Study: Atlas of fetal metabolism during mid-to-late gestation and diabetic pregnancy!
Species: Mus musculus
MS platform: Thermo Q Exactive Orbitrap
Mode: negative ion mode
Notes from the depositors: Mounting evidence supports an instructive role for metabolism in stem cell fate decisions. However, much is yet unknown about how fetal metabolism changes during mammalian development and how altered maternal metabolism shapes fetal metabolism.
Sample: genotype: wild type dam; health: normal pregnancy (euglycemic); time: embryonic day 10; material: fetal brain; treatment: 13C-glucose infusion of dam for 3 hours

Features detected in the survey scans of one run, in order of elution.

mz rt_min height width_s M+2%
244.0865 7.84 5.3e4 18 -
313.1268 7.84 5.1e4 18 -
170.0326 7.84 4.8e4 21 -
317.0858 7.84 4.4e4 24 -
96.9814 7.84 4.3e4 27 -
107.0436 7.84 4.0e4 18 -
449.1047 7.84 3.7e4 36 -
180.0283 7.84 3.6e4 48 -
202.0016 7.84 3.5e4 18 -
302.1166 7.84 3.4e4 15 -
127.0746 7.84 2.6e4 393 -
136.0388 7.84 2.6e4 24 -
397.1123 7.89 3.2e5 18 -
95.9600 7.89 3.1e5 15 -
168.0260 7.89 2.6e5 24 -
228.0625 7.89 2.3e5 24 -
293.0975 7.89 2.3e5 18 -
659.2275 7.89 2.3e5 18 48
104.0610 7.89 2.1e5 21 -
244.0990 7.89 2.0e5 21 -
96.9573 7.89 1.9e5 15 -
244.0176 7.89 1.8e5 24 -
244.0677 7.89 1.4e5 21 -
96.9705 7.89 1.1e5 21 -
258.0371 7.89 1.1e5 15 -
295.1036 7.89 1.0e5 18 -
294.1004 7.89 9.8e4 18 -
292.0660 7.89 9.8e4 21 -
842.2924 7.89 9.6e4 18 59
202.0615 7.89 7.9e4 15 -
351.0917 7.89 7.5e4 27 -
149.0481 7.89 7.3e4 18 -
478.1689 7.89 7.2e4 15 -
247.0917 7.89 6.8e4 21 -
169.0292 7.89 6.8e4 27 -
96.9556 7.89 6.4e4 24 -
167.0331 7.89 5.9e4 18 -
357.1317 7.89 5.9e4 24 -
244.0065 7.89 5.4e4 12 -
96.9424 7.89 5.2e4 12 -
